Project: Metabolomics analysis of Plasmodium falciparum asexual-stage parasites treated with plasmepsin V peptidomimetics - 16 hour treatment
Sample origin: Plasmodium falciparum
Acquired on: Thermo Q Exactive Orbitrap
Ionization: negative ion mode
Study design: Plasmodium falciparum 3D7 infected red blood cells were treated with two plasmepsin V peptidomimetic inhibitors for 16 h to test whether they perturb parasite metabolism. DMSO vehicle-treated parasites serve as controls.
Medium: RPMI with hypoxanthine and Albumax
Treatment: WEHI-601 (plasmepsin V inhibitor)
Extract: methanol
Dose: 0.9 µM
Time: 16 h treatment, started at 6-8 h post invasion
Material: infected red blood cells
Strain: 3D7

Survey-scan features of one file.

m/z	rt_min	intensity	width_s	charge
1056.653	3.01	5.4e4	25	-
697.108	3.03	4.8e4	11	-
94.981	3.04	2.1e5	156	-
739.262	3.04	8.9e4	35	-
508.837	3.04	7.3e4	19	-
702.792	3.04	7.2e4	11	-
100.978	3.04	5.9e4	10	-
1195.600	3.04	4.7e4	5	-
303.909	3.06	1.2e5	6	-
866.720	3.06	1.1e5	32	-
228.908	3.06	8.6e4	5	-
163.964	3.06	6.3e4	4	-
188.922	3.08	1.1e5	98	-
178.096	3.08	4.6e4	8	-
1015.676	3.09	7.1e4	15	-
689.455	3.09	5.4e4	10	-
105.936	3.09	5.1e4	8	-
524.868	3.09	4.9e4	5	-
800.772	3.11	8.8e4	10	-
1089.637	3.11	8.3e4	25	-
1071.979	3.11	7.9e4	14	-
746.756	3.11	7.1e4	11	-
730.788	3.11	6.8e4	9	-
652.822	3.11	5.3e4	11	-
939.705	3.13	5.1e4	7	-
185.112	3.13	4.7e4	24	-
169.098	3.14	1.5e5	138	-
188.910	3.14	1.2e5	6	-
228.893	3.14	8.9e4	6	-
188.973	3.14	8.4e4	10	-
122.952	3.14	8.3e4	5	-
100.974	3.14	8.1e4	5	-
792.245	3.14	7.9e4	12	2
228.977	3.14	6.0e4	17	-
188.962	3.14	4.6e4	11	-
206.916	3.14	4.6e4	12	-
170.997	3.14	4.5e4	5	-
769.773	3.16	9.2e4	21	-
485.853	3.16	6.9e4	7	-
547.828	3.16	6.9e4	8	-
666.781	3.16	6.8e4	11	-
723.459	3.16	6.6e4	9	-
928.720	3.16	6.1e4	14	-
904.765	3.16	5.0e4	14	-
1107.296	3.16	5.0e4	6	-
833.743	3.17	1.0e5	9	-
250.036	3.17	6.4e4	5	-
767.417	3.19	1.6e5	29	-
719.264	3.19	1.1e5	28	-
1142.619	3.19	9.5e4	18	-
314.918	3.19	7.3e4	18	-
724.779	3.19	6.8e4	4	-
641.825	3.19	6.1e4	12	-
917.725	3.19	5.4e4	24	-
325.904	3.19	5.1e4	10	-
580.315	3.21	9.6e4	35	-
719.430	3.21	5.7e4	10	-
557.842	3.22	9.0e4	14	-
614.802	3.22	8.4e4	42	-
813.736	3.22	7.9e4	39	-
100.995	3.22	5.7e4	6	-
633.798	3.22	5.3e4	6	-
163.994	3.22	4.7e4	9	-
188.925	3.24	8.2e4	21	-
124.972	3.24	8.2e4	67	-
817.401	3.24	6.9e4	14	-
919.701	3.24	5.3e4	5	-
296.908	3.25	1.3e5	92	-
931.193	3.25	7.2e4	8	-
860.385	3.25	5.3e4	13	-
661.451	3.25	5.1e4	17	-
1037.657	3.25	5.0e4	6	-
747.790	3.27	1.1e5	15	-
873.382	3.28	1.2e5	13	-
855.729	3.28	9.4e4	15	-
825.229	3.28	7.2e4	13	-
789.783	3.28	7.0e4	7	-
762.485	3.28	6.9e4	9	-
790.076	3.28	5.7e4	13	-
898.713	3.28	5.4e4	8	-
228.908	3.30	9.2e4	16	-
188.906	3.30	8.2e4	10	-
738.112	3.30	6.9e4	7	-
420.877	3.30	6.8e4	9	-
122.950	3.30	6.8e4	13	-
236.105	3.30	6.0e4	19	-
773.438	3.30	5.4e4	13	-
130.087	3.30	5.0e4	12	-
188.968	3.32	1.1e5	8	-
633.298	3.32	1.0e5	16	-
683.773	3.32	5.6e4	5	-
102.990	3.33	8.6e4	15	-
714.816	3.33	5.7e4	6	-
334.918	3.33	4.8e4	13	-
798.801	3.33	4.7e4	10	-
150.998	3.35	5.1e4	18	-
686.280	3.37	1.2e5	5	-
719.765	3.37	1.0e5	6	-
188.954	3.37	8.7e4	20	-
122.958	3.37	7.4e4	26	-
1085.308	3.37	7.2e4	5	-
853.758	3.37	5.3e4	14	-
758.778	3.38	1.1e5	14	-
1116.637	3.38	8.7e4	3	-
783.464	3.38	6.6e4	9	-
143.035	3.38	6.2e4	28	-
188.963	3.38	5.9e4	7	-
972.682	3.38	5.6e4	17	-
878.212	3.38	5.3e4	9	-
860.049	3.40	1.4e5	7	-
895.370	3.40	1.1e5	15	-
939.707	3.40	8.6e4	5	-
648.119	3.40	7.9e4	10	-
652.791	3.40	7.7e4	8	-
730.788	3.40	5.9e4	8	-
235.170	3.40	5.7e4	8	-
103.413	3.40	5.4e4	15	-
683.821	3.40	4.9e4	15	-
188.968	3.41	1.6e5	4	-
122.983	3.41	1.4e5	5	-
228.970	3.41	1.3e5	15	-
864.726	3.41	7.8e4	17	-
772.747	3.41	6.2e4	5	-
144.995	3.41	5.8e4	7	-
122.954	3.41	5.5e4	8	-
557.294	3.43	6.1e4	9	-
898.213	3.45	7.0e4	9	-
157.051	3.45	5.4e4	9	-
294.869	3.45	5.3e4	12	-
163.964	3.45	4.8e4	13	-
256.236	3.46	9.1e4	27	-
906.739	3.46	5.8e4	7	-
90.058	3.53	1.5e5	8	-
522.869	3.53	1.0e5	6	-
569.266	3.53	7.6e4	8	-
770.508	3.54	1.5e5	12	-
93.063	3.56	7.4e4	4	-
568.265	3.57	1.9e5	12	-
493.336	3.57	1.7e5	13	-
490.307	3.57	1.6e5	8	-
679.506	3.57	1.5e5	21	-
538.393	3.57	1.3e5	8	-
1022.461	3.59	2.2e5	12	-
536.378	3.59	2.1e5	8	-
1000.479	3.59	1.7e5	10	-
93.175	3.59	1.7e5	6	-
1011.765	3.60	2.8e5	16	-
360.739	3.60	2.7e5	12	-
622.489	3.60	1.9e5	12	-
986.754	3.60	1.7e5	12	-
735.535	3.60	1.7e5	3	-
92.615	3.60	1.4e5	8	-
479.321	3.60	1.0e5	14	-
87.393	3.60	9.8e4	10	-
894.505	3.62	2.8e5	11	-
411.769	3.62	2.7e5	11	-
881.519	3.62	2.1e5	13	-
1009.749	3.62	2.0e5	9	-
596.473	3.62	2.0e5	13	-
89.948	3.62	7.1e4	5	-
415.753	3.63	2.7e5	6	-
89.837	3.63	2.6e5	11	-
872.507	3.63	2.5e5	5	-
798.536	3.63	2.4e5	11	-
727.458	3.63	2.4e5	8	-
780.486	3.63	2.3e5	14	-
804.482	3.63	1.2e5	14	-
122.972	3.63	1.1e5	12	-
96.970	3.63	7.5e4	7	-
95.170	3.63	6.9e4	10	-
93.063	3.65	2.6e5	6	-
648.469	3.65	2.5e5	8	-
781.485	3.65	2.4e5	6	-
92.725	3.65	2.1e5	13	-
391.754	3.65	1.9e5	8	-
87.730	3.65	1.7e5	10	-
669.452	3.65	1.1e5	8	-
512.884	3.65	1.0e5	11	-
353.343	3.65	9.5e4	16	-
92.067	3.65	7.0e4	11	-
93.176	3.66	2.8e5	7	-
645.452	3.66	2.8e5	12	-
866.591	3.66	2.4e5	6	-
98.397	3.66	2.4e5	8	-
537.385	3.66	2.3e5	10	2
359.229	3.66	1.4e5	18	-
92.949	3.66	1.2e5	6	-
1012.770	3.66	1.1e5	9	-
944.525	3.66	1.1e5	13	-
708.506	3.66	1.0e5	9	-
87.728	3.66	1.0e5	7	-
983.735	3.66	9.7e4	6	-
95.282	3.66	9.7e4	14	-
93.287	3.66	9.6e4	13	-
98.395	3.66	7.3e4	11	-
703.459	3.68	2.7e5	9	-
380.760	3.68	2.4e5	7	-
879.503	3.68	2.3e5	12	-
92.616	3.68	2.2e5	5	-
87.395	3.68	1.8e5	8	-
